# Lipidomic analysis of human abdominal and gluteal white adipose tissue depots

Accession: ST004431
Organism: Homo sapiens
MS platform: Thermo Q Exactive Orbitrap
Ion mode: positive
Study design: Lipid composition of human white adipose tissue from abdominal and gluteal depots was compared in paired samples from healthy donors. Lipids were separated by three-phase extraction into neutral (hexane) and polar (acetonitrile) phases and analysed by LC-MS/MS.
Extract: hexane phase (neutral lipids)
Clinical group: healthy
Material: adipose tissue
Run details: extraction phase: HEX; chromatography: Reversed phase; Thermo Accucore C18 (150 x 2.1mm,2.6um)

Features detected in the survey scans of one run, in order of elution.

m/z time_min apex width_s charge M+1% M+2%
565.5541 23.34 3.3e5 13 - - -
1006.8268 23.34 2.6e5 10 - - -
922.7877 23.34 2.0e5 45 - - -
767.6599 23.34 1.7e5 34 - - -
869.7577 23.38 9.8e5 13 1 80 -
915.8600 23.38 9.2e5 34 - - -
965.7783 23.38 7.0e5 13 1 59 -
591.5363 23.38 5.2e5 18 1 50 -
680.4820 23.38 3.5e5 639 1 53 -
489.3993 23.38 2.5e5 581 - - -
827.7115 23.38 2.1e5 34 - - -
379.9172 23.38 2.0e5 37 - - -
545.4619 23.38 1.8e5 440 - - -
882.7624 23.43 9.3e5 42 - - -
892.9078 23.43 4.6e5 11 - - -
796.7403 23.43 4.3e5 53 1 58 -
659.5984 23.43 3.1e5 16 - - -
728.5178 23.43 2.5e5 153 - - -
556.8609 23.43 2.5e5 32 - - -
460.3644 23.43 2.2e5 584 - - -
945.8207 23.43 2.1e5 16 - - -
837.7749 23.43 2.0e5 200 - - -
280.2357 23.43 1.5e5 26 - - -
940.8694 23.47 1.2e6 16 1 65 -
850.8244 23.47 1.0e6 16 1 58 -
888.8026 23.47 3.3e5 34 - - -
452.3957 23.47 3.3e5 597 - - -
856.7476 23.47 3.0e5 40 - - -
906.7641 23.47 2.1e5 11 - - -
553.4149 23.47 1.5e5 21 - - -
815.7492 23.51 1.1e6 13 1 62 -
793.7637 23.51 4.4e5 11 - - -
284.3318 23.51 2.4e5 269 - - -
835.7613 23.51 1.4e5 32 - - -
298.2461 23.51 1.4e5 19 - - -
932.9925 23.56 1.2e6 18 - - -
995.7825 23.56 9.1e5 18 - - -
631.5671 23.56 7.3e5 16 1 47 -
1022.7921 23.56 6.8e5 18 - - -
876.8375 23.56 6.6e5 16 1 67 -
1004.9171 23.56 5.8e5 21 1 71 -
1102.9977 23.56 4.4e5 40 - - -
863.7910 23.56 3.7e5 112 - - -
342.3736 23.56 1.7e5 40 - - -
772.5436 23.56 1.6e5 16 - - -
1073.7915 23.60 8.0e5 18 1 71 25
613.5610 23.60 5.3e5 642 - - -
1023.8081 23.60 4.7e5 21 1 44 -
1141.7902 23.60 4.7e5 24 1 80 -
646.3813 23.60 4.6e5 594 - - -
544.4586 23.60 4.4e5 589 - - -
1064.7704 23.60 3.1e5 32 - - -
1131.7586 23.60 2.8e5 13 1 79 -
998.7804 23.60 2.8e5 29 - - -
989.9316 23.60 2.7e5 18 - - -
642.5311 23.60 2.0e5 19 - - -
686.2031 23.60 2.0e5 552 - - -
845.7446 23.60 1.8e5 91 - - -
640.5871 23.60 1.8e5 563 - - -
476.3591 23.60 1.2e5 16 - - -
603.5352 23.65 1.4e6 16 1 42 -
1181.0463 23.65 5.1e5 32 1 75 -
1036.9253 23.65 3.2e5 26 1 90 -
1159.9823 23.65 2.8e5 48 1 78 -
768.7090 23.65 1.8e5 34 - - -
269.2478 23.65 1.6e5 13 - - -
862.7513 23.65 1.4e5 34 - - -
268.1992 23.65 1.3e5 26 - - -
893.7965 23.69 1.3e6 13 1 73 -
914.8568 23.69 1.2e6 34 - - -
824.8074 23.69 4.7e5 13 - - -
1133.9679 23.69 3.2e5 18 1 86 -
758.2234 23.69 3.1e5 570 - - -
919.8132 23.69 2.7e5 24 - - -
483.4097 23.69 2.1e5 547 - - -
770.8544 23.69 1.5e5 16 - - -
1129.0142 23.73 1.0e6 34 1 74 -
942.8853 23.73 9.9e5 16 1 72 -
977.8526 23.73 6.9e5 13 1 71 -
570.4585 23.73 4.4e5 615 - - -
968.9007 23.73 3.1e5 13 1 77 -
966.8882 23.73 2.8e5 29 1 75 -
280.1630 23.73 2.1e5 34 - - -
390.3223 23.73 1.6e5 24 - - -
612.1845 23.73 1.4e5 29 - - -
998.9125 23.78 1.1e6 16 1 74 -
610.5420 23.78 5.4e5 639 - - -
892.7957 23.78 2.9e5 544 - - -
313.0977 23.78 2.2e5 165 - - -
1155.0288 23.82 9.4e5 40 1 81 -
1047.7820 23.82 8.8e5 19 1 75 34
996.7806 23.82 7.4e5 34 1 71 -
309.2278 23.82 2.6e5 591 - - -
268.2124 23.82 1.7e5 549 - - -
531.4094 23.82 1.7e5 29 - - -
969.7656 23.86 1.1e6 16 1 64 47
464.3594 23.86 3.6e5 238 - - -
1104.0013 23.86 3.6e5 34 - - -
1037.7533 23.86 3.3e5 16 1 86 -
396.3678 23.86 2.4e5 586 - - -
1183.7567 23.86 2.3e5 13 1 96 -
344.2286 23.86 2.3e5 66 - - -
565.5683 23.86 1.9e5 26 - - -
978.9079 23.91 7.9e5 19 1 61 18
488.3959 23.91 7.1e5 607 - - -
1115.7699 23.91 6.4e5 19 1 84 -
911.7113 23.91 4.5e5 13 - - -
907.0243 23.91 4.3e5 16 1 70 -
1105.7378 23.91 3.0e5 16 - - -
792.7093 23.91 2.8e5 197 - - -
911.7299 23.91 2.6e5 13 - - -
778.6570 23.91 2.0e5 547 - - -
867.7803 23.95 1.1e6 13 1 56 -
794.7246 23.95 4.7e5 365 - - -
403.2336 24.00 2.8e5 586 - - -
585.5298 24.00 1.6e5 544 - - -
252.1893 24.00 1.6e5 536 - - -
558.5109 24.00 1.5e5 570 - - -
280.2358 24.00 1.5e5 21 - - -
873.8290 24.04 2.8e5 11 1 63 -
1133.9700 24.04 1.4e5 13 - - -
768.7079 24.04 1.4e5 360 - - -
490.3750 24.04 1.3e5 16 - - -
739.6296 24.04 1.1e5 29 - - -
591.5726 24.09 6.8e5 24 1 50 -
967.8108 24.09 3.6e5 16 1 62 -
293.1967 24.09 2.1e5 578 - - -
819.7298 24.09 1.8e5 166 - - -
1143.0267 24.09 1.7e5 13 - - -
681.4850 24.09 1.5e5 523 - - -
953.7781 24.13 1.1e6 11 - - -
923.8038 24.13 5.9e5 19 - - -
952.8895 24.13 3.5e5 11 - - -
1021.7652 24.13 3.1e5 11 - - -
420.3332 24.13 2.2e5 258 - - -
393.2909 24.13 1.7e5 29 - - -
270.2149 24.13 1.6e5 536 - - -
300.2175 24.13 1.3e5 40 - - -
1007.8419 24.17 9.6e5 19 1 71 27
977.8527 24.17 7.4e5 19 1 76 -
880.9066 24.17 6.3e5 16 1 69 -
943.7479 24.17 3.7e5 13 - - -
300.2903 24.17 3.2e5 634 - - -
904.7588 24.17 2.5e5 53 - - -
1040.9989 24.17 1.9e5 11 - - -
283.1757 24.17 1.6e5 79 - - -
836.8090 24.22 9.6e5 16 1 67 -
1017.8828 24.22 7.7e5 19 1 60 28
841.7637 24.22 4.3e5 13 - - -
553.4156 24.22 1.2e5 21 - - -
565.5552 24.26 4.4e5 11 - - -
847.8132 24.26 3.7e5 13 - - -
915.7800 24.26 3.2e5 21 - - -
285.2430 24.26 2.3e5 594 - - -
916.7945 24.26 1.9e5 45 - - -
1038.9419 24.26 1.6e5 24 - - -
942.8867 24.31 1.1e6 16 1 61 -
941.7957 24.31 8.6e5 13 1 66 30
909.7883 24.31 8.4e5 243 - - -
1183.0606 24.31 4.9e5 29 1 77 35
968.9035 24.31 4.5e5 16 1 76 -
923.7452 24.31 1.6e5 472 - - -
365.1064 24.31 1.5e5 174 - - -
1188.0161 24.35 2.2e5 18 1 76 -
897.7889 24.40 1.0e6 16 - - -
855.7422 24.40 6.6e5 382 1 49 -
1135.9819 24.40 2.8e5 38 - - -
878.8560 24.40 2.1e5 11 - - -
313.3664 24.40 1.7e5 518 - - -
281.2117 24.44 1.1e5 38 - - -
1157.0433 24.48 8.6e5 37 1 83 -
357.1478 24.48 4.5e5 235 - - -
1162.0001 24.48 4.3e5 35 1 87 41
584.5263 24.48 4.1e5 636 - - -
370.2958 24.48 1.7e5 584 - - -
651.8681 24.48 1.5e5 168 - - -
1033.8395 24.53 5.7e5 19 1 63 -
283.2638 24.53 2.9e5 576 - - -
1105.0102 24.53 1.6e5 19 - - -
336.3114 24.53 1.3e5 491 - - -
828.8092 24.53 1.3e5 38 - - -
371.1634 24.57 3.4e5 280 - - -
385.1789 24.57 1.6e5 206 - - -
916.8720 24.62 9.6e5 24 1 68 -
949.8570 24.62 8.6e5 19 1 72 -
970.9169 24.62 8.3e5 16 1 65 -
921.8267 24.62 5.0e5 19 1 58 -
1005.8841 24.62 4.5e5 19 1 80 -
975.8711 24.62 3.7e5 13 1 65 -
851.7131 24.66 3.7e5 384 - - -
586.5423 24.66 2.4e5 586 - - -
897.8566 24.66 2.2e5 11 - - -
891.8228 24.66 2.1e5 125 - - -
425.1355 24.66 1.9e5 221 - - -
770.8523 24.66 1.8e5 160 - - -
898.7365 24.66 1.6e5 470 - - -
1131.0269 24.71 5.2e5 48 1 71 32
702.8653 24.71 3.0e5 176 - - -
1136.9898 24.71 1.9e5 32 - - -
439.1515 24.71 1.9e5 161 - - -
437.3468 24.71 1.7e5 190 - - -
358.2015 24.71 1.6e5 169 - - -
553.4157 24.71 1.1e5 30 - - -
424.2036 24.75 1.2e5 134 - - -
1008.8298 24.80 4.2e5 14 - - -
605.5525 24.80 2.6e5 16 - - -
633.5827 24.80 2.3e5 11 - - -
343.1321 24.80 2.2e5 270 - - -
997.7987 24.80 2.0e5 11 - - -
1024.8182 24.80 1.4e5 27 - - -
719.8561 24.84 1.1e5 55 - - -
890.8560 24.89 8.8e5 16 1 57 -
895.8117 24.89 5.1e5 16 1 61 -
852.7156 24.93 1.9e5 387 - - -
1171.0587 24.93 1.8e5 11 - - -
947.8829 24.93 1.8e5 17 - - -
923.8424 24.98 1.2e6 25 1 61 18
995.8419 24.98 3.4e5 11 1 68 -
1040.9607 24.98 2.9e5 16 1 78 -
897.7312 24.98 2.6e5 486 - - -
1185.0776 24.98 1.8e5 41 1 84 -
436.3432 25.02 5.3e5 206 - - -
1035.8736 25.02 2.4e5 11 1 70 -
1069.0289 25.02 2.4e5 14 1 80 -
431.9185 25.07 1.3e5 115 - - -
726.6251 25.07 1.1e5 44 - - -
651.3369 25.07 1.1e5 58 - - -
970.9175 25.16 4.3e5 14 1 74 -
1159.0593 25.16 3.6e5 27 1 80 -
607.5675 25.16 3.3e5 14 - - -
981.8108 25.16 2.5e5 11 - - -
975.8729 25.16 2.1e5 11 - - -
1164.0142 25.16 1.9e5 25 1 76 -
452.2349 25.16 1.1e5 50 - - -
922.8812 25.21 9.6e5 44 1 66 21
969.8266 25.21 2.4e5 14 - - -
1043.0141 25.21 2.0e5 11 - - -
301.9009 25.21 1.1e5 349 - - -
897.8261 25.25 1.0e6 14 1 59 17
709.8268 25.25 1.3e5 115 - - -
702.5383 25.30 1.1e5 109 - - -
537.3966 25.30 9.3e4 88 - - -
920.8643 25.35 3.3e5 16 1 69 -
903.7477 25.35 2.1e5 406 - - -
925.8129 25.35 1.3e5 33 - - -
1009.8577 25.39 1.3e6 16 1 72 33
1017.9585 25.39 4.2e5 16 - - -
1061.8705 25.39 1.8e5 11 - - -
1133.0459 25.39 1.8e5 11 - - -
604.5393 25.39 1.3e5 232 - - -
597.4413 25.39 9.4e4 19 - - -
1028.9594 25.44 1.7e5 33 - - -
275.2011 25.44 1.2e5 456 - - -
696.5790 25.44 1.1e5 112 - - -
614.5681 25.44 1.1e5 450 - - -
972.9344 25.48 1.0e6 14 1 67 -
977.8888 25.48 5.8e5 16 1 71 -
826.7001 25.48 1.3e5 328 - - -
531.4097 25.48 1.1e5 36 - - -
773.2763 25.48 1.0e5 38 - - -
905.7604 25.53 6.6e5 488 - - -
482.4064 25.53 5.4e5 663 - - -
866.8561 25.53 4.1e5 17 1 57 -
949.8578 25.53 2.3e5 19 1 67 -
684.8047 25.53 1.1e5 104 - - -
793.7131 25.53 9.4e4 173 - - -
927.8358 25.58 3.6e5 41 - - -
871.8112 25.58 3.0e5 16 - - -
983.8430 25.62 7.9e5 17 1 70 26
862.7508 25.62 1.1e5 104 - - -
509.3891 25.62 9.3e4 25 - - -
845.7446 25.67 1.2e5 52 - - -
886.7941 25.67 9.3e4 30 - - -
825.6965 25.71 2.4e5 376 - - -
587.5471 25.71 1.2e5 472 - - -
879.7434 25.76 1.3e6 430 - - -
853.7274 25.76 7.8e5 435 - - -
877.7303 25.76 3.7e5 368 1 71 -
918.8869 25.76 2.1e5 11 - - -
923.8423 25.76 1.3e5 11 - - -
712.6098 25.76 8.9e4 22 - - -
464.3752 25.76 8.8e4 157 - - -
251.1647 25.76 8.8e4 19 - - -
1007.9004 25.80 8.4e5 14 1 69 -
951.8737 25.80 6.0e5 22 1 76 24
1042.9764 25.80 3.8e5 19 1 81 31
895.7159 25.80 1.7e5 443 - - -
1047.9311 25.80 1.7e5 14 - - -
493.1233 25.80 1.1e5 120 - - -
772.5442 25.80 1.1e5 44 - - -
946.9187 25.85 1.0e6 25 1 66 22
808.7422 25.90 8.5e4 22 - - -
854.7309 25.94 4.3e5 403 - - -
869.7005 25.94 1.2e5 52 - - -
719.8562 25.94 1.0e5 49 - - -
553.4159 25.94 8.4e4 27 - - -
257.1372 25.99 8.2e4 52 - - -
941.8534 26.03 1.2e6 19 1 67 25
981.8846 26.03 6.6e5 16 1 78 24
920.9027 26.03 5.5e5 19 1 76 -
925.8576 26.03 4.4e5 16 1 68 -
957.8276 26.03 1.6e5 14 - - -
655.5724 26.03 1.0e5 61 - - -
497.4257 26.03 9.2e4 38 - - -
1037.8909 26.17 1.9e5 11 - - -
363.9308 26.17 9.0e4 25 - - -
631.8106 26.26 1.0e5 63 - - -
282.2799 26.26 9.4e4 16 - - -
950.9130 26.31 1.7e5 38 1 65 -
726.6249 26.31 1.1e5 278 - - -
894.8884 26.31 1.0e5 11 - - -
896.7213 26.35 1.2e5 101 - - -
652.5537 26.35 1.1e5 16 - - -
486.3801 26.35 1.0e5 41 - - -
352.2472 26.35 8.4e4 38 - - -
656.5834 26.40 8.5e4 46 - - -
251.1645 26.40 8.3e4 24 - - -
1011.8744 26.44 2.1e5 14 - - -
866.7786 26.44 1.1e5 366 - - -
651.3370 26.44 9.6e4 46 - - -
452.2351 26.49 9.2e4 41 - - -
1030.9762 26.54 2.1e5 11 1 71 -
439.8729 26.54 1.1e5 208 - - -
698.5945 26.54 8.9e4 24 - - -
974.9497 26.58 3.0e5 13 1 68 -
979.9048 26.58 2.3e5 16 - - -
736.6106 26.58 9.9e4 337 - - -
767.6607 26.62 1.0e5 43 - - -
845.7450 26.62 9.9e4 89 - - -
263.1648 26.62 8.5e4 16 - - -
885.7855 26.67 1.0e5 40 - - -
324.2176 26.67 8.8e4 13 - - -
557.4461 26.67 8.3e4 67 - - -
836.7352 26.67 7.7e4 16 - - -
969.8845 26.71 2.2e5 22 1 70 -
855.8313 26.76 5.3e5 16 1 63 -
964.9287 26.76 5.0e5 24 1 71 22
408.3695 26.76 2.4e5 576 - - -
1009.9161 26.76 1.4e5 11 - - -
919.8152 26.76 8.6e4 43 - - -
698.2566 26.80 3.9e5 562 1 61 44
1004.9603 26.80 3.7e5 14 1 72 -
948.9344 26.80 3.0e5 14 1 71 -
953.8885 26.80 2.0e5 11 - - -
1151.1073 26.80 1.9e5 11 - - -
537.5370 26.80 1.5e5 467 - - -
476.3303 26.80 9.8e4 62 - - -
631.8108 26.80 9.7e4 22 - - -
373.2958 26.80 9.6e4 73 - - -
1044.9920 26.85 7.2e5 14 1 77 27
1049.9475 26.85 2.6e5 14 - - -
422.3273 26.85 1.8e5 345 - - -
285.2988 26.85 9.6e4 22 - - -
518.3706 26.85 9.5e4 272 - - -
478.1794 26.85 9.3e4 248 - - -
272.2227 26.85 8.9e4 22 - - -
663.4552 26.90 8.4e5 591 1 47 -
684.2045 26.90 3.6e5 589 1 62 -
419.2480 26.90 3.4e5 584 - - -
251.0007 26.90 3.1e5 512 - - -
625.2385 26.90 2.4e5 562 - - -
565.5684 26.90 2.2e5 369 - - -
647.3850 26.90 1.6e5 472 - - -
772.2752 26.90 1.4e5 475 - - -
425.3657 26.90 1.3e5 486 - - -
364.3427 26.90 1.3e5 456 - - -
531.4096 26.90 1.0e5 249 - - -
532.3860 26.90 9.5e4 146 - - -
341.2329 26.90 9.4e4 110 - - -
871.7612 26.90 8.9e4 51 - - -
699.5977 26.90 8.8e4 65 - - -
342.2281 26.90 8.5e4 24 - - -
687.2030 26.90 8.3e4 30 - - -
927.8218 26.90 7.5e4 22 - - -
548.5053 26.94 8.6e5 437 1 38 -
251.0473 26.94 7.7e5 523 - - -
447.3478 26.94 3.6e5 523 - - -
827.7113 26.94 2.9e5 376 1 58 -
637.3066 26.94 2.2e5 526 - - -
433.3323 26.94 1.8e5 526 - - -
404.3016 26.94 1.3e5 496 - - -
760.2222 26.94 1.3e5 472 - - -
808.7411 26.94 9.9e4 107 - - -
881.8344 26.94 9.2e4 24 - - -
933.7940 26.94 8.7e4 32 - - -
835.7615 26.94 7.9e4 30 - - -
647.4604 26.98 2.5e5 400 - - -
257.1905 26.98 2.0e5 549 - - -
291.8721 26.98 1.1e5 134 - - -
282.2798 26.98 9.5e4 171 - - -
933.8687 26.98 8.8e4 24 - - -
698.5944 26.98 7.8e4 24 - - -
272.2590 27.03 6.6e5 592 - - -
1023.9313 27.03 3.4e5 13 1 68 -
612.1841 27.03 1.4e5 470 - - -
287.2223 27.03 1.4e5 426 - - -
773.2763 27.03 1.0e5 108 - - -
799.6809 27.03 9.6e4 122 - - -
858.7603 27.03 8.0e4 19 - - -
1018.9759 27.08 7.7e5 13 1 79 27
